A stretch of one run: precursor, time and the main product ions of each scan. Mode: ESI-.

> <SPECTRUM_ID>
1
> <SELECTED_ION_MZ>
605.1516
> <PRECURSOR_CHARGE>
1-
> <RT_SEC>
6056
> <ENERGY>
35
"ProductMz","norm. int."
"269.0485","999"
"311.0981","54"
"443.2911","43"
"455.1940","23"
"473.1876","268"
"543.5330","24"
"545.1289","306"
"561.5235","51"
"563.1382","601"
"586.6779","22"
"587.4776","60"
$$$$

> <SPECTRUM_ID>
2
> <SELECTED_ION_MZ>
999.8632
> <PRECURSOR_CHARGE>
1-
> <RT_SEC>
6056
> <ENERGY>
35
"ProductMz","norm. int."
"437.4453","96"
"439.2169","133"
"479.8932","64"
"524.3834","88"
"572.0194","213"
"669.4557","135"
"670.0891","324"
"718.0258","165"
"719.8032","127"
"903.0424","117"
"915.0448","109"
"938.8195","112"
"957.0850","96"
"968.9219","301"
"972.2860","111"
"982.6240","999"
"983.5593","887"
$$$$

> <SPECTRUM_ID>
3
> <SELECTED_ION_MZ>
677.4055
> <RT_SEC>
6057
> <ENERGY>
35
"ProductMz","norm. int."
"249.2536","55"
"449.3460","49"
"519.6068","62"
"555.3421","94"
"579.2016","107"
"597.3901","47"
"608.7556","62"
"613.0332","271"
"614.2516","66"
"615.5366","349"
"616.7003","68"
"617.6524","56"
"618.8083","124"
"619.6141","160"
"623.3716","78"
"631.1576","320"
"631.9156","104"
"632.7904","207"
"633.5962","477"
"641.3817","73"
"658.7535","107"
"659.5826","999"
$$$$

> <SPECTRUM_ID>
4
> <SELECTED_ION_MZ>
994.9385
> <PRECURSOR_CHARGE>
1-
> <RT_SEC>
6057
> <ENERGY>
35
"ProductMz","norm. int."
"371.2988","423"
"502.9486","158"
"565.2510","286"
"598.2206","342"
"656.6681","329"
"719.5188","187"
"724.9078","173"
"734.4556","253"
"742.4515","144"
"762.7177","129"
"822.5563","186"
"848.1222","229"
"898.2979","253"
"926.7614","202"
"943.7704","385"
"962.6018","370"
"974.9863","413"
"976.6898","548"
"977.3726","999"
"980.8605","229"
"986.5232","640"
$$$$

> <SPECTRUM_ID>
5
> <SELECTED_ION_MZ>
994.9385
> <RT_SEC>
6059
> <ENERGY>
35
"ProductMz","norm. int."
"335.4156","113"
"447.0096","112"
"483.1857","190"
"608.8273","197"
"618.4929","87"
"634.3915","155"
"706.9046","192"
"720.8783","259"
"723.2206","322"
"724.3593","141"
"739.5405","118"
"764.8306","99"
"810.8704","118"
"822.5540","120"
"835.3237","182"
"896.4828","204"
"960.8938","141"
"975.1836","134"
"976.5239","999"
"977.2314","657"
"977.8439","680"
"989.8409","92"
$$$$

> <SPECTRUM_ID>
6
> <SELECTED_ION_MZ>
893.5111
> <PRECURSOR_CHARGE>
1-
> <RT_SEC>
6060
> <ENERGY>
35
"ProductMz","norm. int."
"505.5466","84"
"519.3053","92"
"538.0225","142"
"553.8140","89"
"592.4462","92"
"606.6002","81"
"634.9112","134"
"636.7274","187"
"675.8625","81"
"743.1747","85"
"774.7268","106"
"778.1170","82"
"820.7845","153"
"831.0688","381"
"832.6592","95"
"836.3956","119"
"848.4564","482"
"850.5730","148"
"858.1568","227"
"858.8028","81"
"874.7684","195"
"876.1562","999"
$$$$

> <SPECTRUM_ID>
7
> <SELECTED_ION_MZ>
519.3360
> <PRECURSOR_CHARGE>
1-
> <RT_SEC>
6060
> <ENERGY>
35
"ProductMz","norm. int."
"265.0666","142"
"266.0542","26"
"463.4574","38"
"465.4257","38"
"475.3632","403"
"476.4192","108"
"477.4996","21"
"501.3591","999"
"502.5234","414"
"503.4512","346"
"504.3352","146"
$$$$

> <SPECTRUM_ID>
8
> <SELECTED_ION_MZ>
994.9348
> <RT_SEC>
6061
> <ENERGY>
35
"ProductMz","norm. int."
"540.4720","126"
"555.7217","135"
"572.3790","78"
"608.3819","116"
"609.3348","202"
"681.9697","347"
"694.5845","116"
"701.7764","181"
"712.8394","88"
"813.2000","526"
"850.3090","164"
"875.6945","497"
"902.3204","174"
"906.6283","161"
"950.7124","343"
"954.7542","202"
"961.5812","627"
"976.4014","999"
"988.3153","78"
$$$$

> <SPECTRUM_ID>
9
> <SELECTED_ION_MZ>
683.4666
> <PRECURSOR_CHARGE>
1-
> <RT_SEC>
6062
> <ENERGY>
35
"ProductMz","norm. int."
"253.0325","49"
"277.2677","999"
"421.3718","42"
"423.2765","231"
"445.3568","41"
"447.2319","57"
"469.3761","40"
"525.5856","58"
"581.3701","73"
"585.3598","36"
"598.9828","30"
"607.5143","37"
"620.5914","54"
"622.9607","99"
"623.6280","110"
"625.6069","33"
"636.9817","34"
"639.4766","63"
"647.3593","56"
"652.4554","36"
"664.7624","275"
"665.5104","195"
$$$$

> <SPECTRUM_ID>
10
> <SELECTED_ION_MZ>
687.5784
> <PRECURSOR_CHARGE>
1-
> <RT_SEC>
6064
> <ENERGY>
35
"ProductMz","norm. int."
"222.0380","37"
"282.2539","49"
"301.3091","31"
"344.3458","33"
"405.1025","47"
"495.5521","49"
"599.5184","36"
"604.9128","55"
"625.2596","34"
"626.3976","59"
"628.4797","50"
"630.2809","60"
"641.6813","69"
"642.7527","999"
"644.0861","89"
"644.7698","51"
"650.7996","44"
"660.3842","35"
"668.2070","42"
"670.4175","239"
"671.3572","89"
"671.9651","51"
$$$$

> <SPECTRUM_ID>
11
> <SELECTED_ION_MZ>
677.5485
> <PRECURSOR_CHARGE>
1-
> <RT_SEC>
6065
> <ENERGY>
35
"ProductMz","norm. int."
"365.3730","52"
"449.4579","53"
"531.6215","49"
"589.4804","51"
"597.4446","71"
"603.7513","82"
"605.4053","100"
"613.0292","168"
"615.5495","276"
"616.5126","54"
"617.4285","123"
"619.6378","146"
"631.0535","134"
"631.9014","410"
"632.9326","213"
"633.7620","409"
"641.0734","81"
"641.8444","112"
"649.8529","100"
"657.0282","69"
"658.9203","240"
"659.6318","999"
$$$$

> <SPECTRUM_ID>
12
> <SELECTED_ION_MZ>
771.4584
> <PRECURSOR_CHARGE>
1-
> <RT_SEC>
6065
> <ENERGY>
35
"ProductMz","norm. int."
"267.2903","447"
"275.2840","146"
"279.2986","209"
"293.2842","999"
"311.2946","703"
"355.2950","46"
"357.2941","65"
"412.4679","46"
"429.3899","106"
"447.3013","145"
"477.3690","215"
"491.2753","354"
"583.4170","81"
"642.8378","58"
"703.4935","52"
"709.4180","69"
"710.5714","50"
"711.4739","49"
"727.6868","74"
"735.4229","55"
"752.5758","61"
"753.6207","206"
$$$$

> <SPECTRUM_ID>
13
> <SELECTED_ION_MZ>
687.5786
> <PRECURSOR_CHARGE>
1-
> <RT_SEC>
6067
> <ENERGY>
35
"ProductMz","norm. int."
"255.0602","52"
"281.3445","29"
"435.3649","35"
"436.2931","24"
"604.0669","27"
"641.6039","61"
"642.5729","999"
"643.6118","62"
"644.5317","46"
"656.3134","29"
"668.9427","29"
"670.4133","31"
"671.6113","38"
$$$$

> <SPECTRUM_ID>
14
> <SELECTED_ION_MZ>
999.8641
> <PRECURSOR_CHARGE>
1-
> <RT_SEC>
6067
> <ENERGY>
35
"ProductMz","norm. int."
"339.2963","304"
"467.3105","225"
"537.6305","308"
"611.0782","103"
"659.6027","103"
"741.5439","185"
"800.5032","103"
"867.9354","104"
"871.2250","118"
"912.3307","670"
"922.1852","95"
"927.5438","380"
"942.5441","298"
"971.9910","223"
"974.6135","95"
"983.6293","999"
"984.3311","597"
"987.2197","163"
"997.4133","154"
$$$$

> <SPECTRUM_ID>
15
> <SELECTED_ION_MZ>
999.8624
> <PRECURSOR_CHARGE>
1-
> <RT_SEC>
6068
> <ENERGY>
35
"ProductMz","norm. int."
"415.0935","49"
"457.0518","34"
"471.5351","64"
"617.9485","34"
"644.6149","49"
"648.9669","122"
"735.2097","22"
"805.8956","86"
"839.5410","48"
"850.3944","52"
"857.7190","37"
"869.1207","97"
"875.7198","67"
"930.0518","52"
"938.0758","25"
"939.8153","134"
"954.1459","52"
"954.8853","45"
"981.5098","999"
"982.6849","492"
$$$$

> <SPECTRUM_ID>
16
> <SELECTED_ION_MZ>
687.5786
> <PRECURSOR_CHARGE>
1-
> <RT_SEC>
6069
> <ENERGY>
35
"ProductMz","norm. int."
"241.2025","24"
"281.1433","48"
"282.2781","56"
"514.6581","21"
"576.3978","26"
"600.3957","37"
"609.4738","22"
"627.6450","31"
"633.8636","21"
"634.6329","25"
"639.4062","36"
"642.5590","999"
"644.6046","163"
"645.7313","35"
"668.1934","23"
"670.0574","105"
"671.1192","55"
"671.8811","40"
"672.6122","31"
$$$$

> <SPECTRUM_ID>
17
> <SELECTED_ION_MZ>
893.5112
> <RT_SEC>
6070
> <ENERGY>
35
"ProductMz","norm. int."
"561.3649","190"
"643.4913","126"
"671.3105","105"
"707.2206","180"
"709.9691","129"
"729.7786","97"
"769.5641","247"
"783.8109","103"
"786.8999","107"
"805.6115","315"
"813.5988","141"
"847.6426","132"
"848.6480","212"
"849.9594","176"
"850.5851","181"
"853.0718","351"
"857.5803","240"
"861.4648","226"
"872.9525","141"
"874.8427","618"
"875.7115","999"
"878.1569","184"
$$$$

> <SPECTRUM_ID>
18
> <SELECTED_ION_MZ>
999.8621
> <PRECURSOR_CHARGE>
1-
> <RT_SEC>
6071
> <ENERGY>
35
"ProductMz","norm. int."
"321.0260","53"
"515.2697","292"
"551.4404","135"
"647.7505","36"
"711.6854","78"
"713.4192","170"
"747.3478","163"
"796.7000","74"
"808.1328","54"
"825.3218","146"
"880.3828","64"
"925.5516","46"
"937.8375","86"
"940.1312","53"
"955.9425","39"
"981.3215","999"
"982.7302","380"
"984.6919","107"
$$$$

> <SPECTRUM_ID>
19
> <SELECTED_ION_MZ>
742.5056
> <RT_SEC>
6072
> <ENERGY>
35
"ProductMz","norm. int."
"412.2310","999"
"698.7253","25"
"724.5041","119"
$$$$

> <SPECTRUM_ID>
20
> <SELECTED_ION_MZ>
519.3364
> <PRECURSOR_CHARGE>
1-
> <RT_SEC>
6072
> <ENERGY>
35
"ProductMz","norm. int."
"265.1423","117"
"266.0529","25"
"463.4328","27"
"465.2798","26"
"475.2900","352"
"476.3270","156"
"477.4952","21"
"501.4066","999"
"502.3935","376"
"503.3127","403"
"504.4242","169"
$$$$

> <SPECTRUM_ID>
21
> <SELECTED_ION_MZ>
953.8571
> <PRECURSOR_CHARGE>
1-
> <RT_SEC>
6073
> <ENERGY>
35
"ProductMz","norm. int."
"699.6239","791"
"937.8943","999"
$$$$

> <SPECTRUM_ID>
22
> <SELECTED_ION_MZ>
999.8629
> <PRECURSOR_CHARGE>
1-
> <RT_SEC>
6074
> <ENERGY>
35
"ProductMz","norm. int."
"493.0490","22"
"727.4531","58"
"740.2928","74"
"755.2563","118"
"827.5005","39"
"861.8721","79"
"885.9519","44"
"937.5541","39"
"952.0463","63"
"956.0593","28"
"963.6243","30"
"981.6123","999"
"982.5614","695"
$$$$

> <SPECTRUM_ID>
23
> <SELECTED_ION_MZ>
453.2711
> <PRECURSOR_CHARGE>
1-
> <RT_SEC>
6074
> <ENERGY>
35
"ProductMz","norm. int."
"389.3730","29"
"391.3829","309"
"393.4508","41"
"395.4098","89"
"407.3747","999"
"408.3759","41"
"409.4545","132"
"417.4472","53"
"434.7196","102"
"435.3850","516"
$$$$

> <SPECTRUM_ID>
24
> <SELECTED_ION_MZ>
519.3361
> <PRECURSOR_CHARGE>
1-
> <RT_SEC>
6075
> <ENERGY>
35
"ProductMz","norm. int."
"265.1204","127"
"463.3705","46"
"465.3015","26"
"475.3603","340"
"476.3912","121"
"477.4963","26"
"501.3405","999"
"502.3986","342"
"503.3828","361"
"504.4308","162"
$$$$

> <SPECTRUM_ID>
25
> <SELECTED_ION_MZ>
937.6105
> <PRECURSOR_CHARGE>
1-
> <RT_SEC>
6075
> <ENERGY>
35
"ProductMz","norm. int."
"431.4211","26"
"669.6368","32"
"683.6042","999"
"685.5391","168"
"699.5911","142"
"711.7333","26"
"725.6380","20"
"909.5299","26"
"917.1539","23"
"919.2115","23"
"921.8741","995"
"922.9376","50"
"935.9934","84"
$$$$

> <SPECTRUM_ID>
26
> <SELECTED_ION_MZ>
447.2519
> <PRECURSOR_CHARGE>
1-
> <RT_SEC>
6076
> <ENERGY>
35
"ProductMz","norm. int."
"279.2567","999"
"429.2918","27"
$$$$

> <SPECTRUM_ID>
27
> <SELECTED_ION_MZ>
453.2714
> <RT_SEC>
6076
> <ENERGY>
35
"ProductMz","norm. int."
"393.4738","25"
"395.4126","56"
"407.2619","999"
"409.4774","108"
"417.2435","37"
"435.4738","355"
$$$$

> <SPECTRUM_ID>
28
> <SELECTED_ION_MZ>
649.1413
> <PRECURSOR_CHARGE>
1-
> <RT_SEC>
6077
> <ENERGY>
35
"ProductMz","norm. int."
"269.0457","43"
"395.3163","91"
"463.4603","48"
"491.4589","58"
"549.5339","67"
"586.3932","66"
"587.6231","360"
"588.4486","72"
"591.6243","86"
"593.4099","43"
"594.4584","178"
"595.3801","104"
"602.3442","73"
"603.6461","325"
"604.8185","390"
"605.5482","999"
"613.2624","52"
"613.8978","93"
"628.9988","49"
"630.8387","387"
"631.6644","633"
"633.4791","89"
$$$$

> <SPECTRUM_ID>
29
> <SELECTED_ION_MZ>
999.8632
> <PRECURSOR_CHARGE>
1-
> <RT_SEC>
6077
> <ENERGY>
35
"ProductMz","norm. int."
"323.3415","95"
"333.2516","45"
"465.5231","116"
"607.5070","45"
"725.7144","61"
"767.4140","134"
"901.8386","56"
"916.2708","291"
"921.9352","155"
"938.2406","56"
"940.0496","51"
"943.9193","87"
"951.5455","55"
"958.1875","225"
"983.3521","999"
"984.2485","214"
"995.5509","83"
$$$$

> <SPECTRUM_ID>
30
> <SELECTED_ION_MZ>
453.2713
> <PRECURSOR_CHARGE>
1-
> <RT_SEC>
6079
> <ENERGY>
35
"ProductMz","norm. int."
"393.4179","28"
"395.4312","113"
"407.4042","999"
"417.3617","26"
"434.6976","37"
"435.5267","351"
$$$$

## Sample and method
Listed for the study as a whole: Petroselinum crispum, blank sample
Acquired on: LTQ-FT (Thermo Fisher Scientific)
Run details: treatment: greenhouse grown, 15N labeled; organism: Petroselinum crispum; cultivar: Paramount; tissue: shoot
Title: LC-MS analysis of parsley
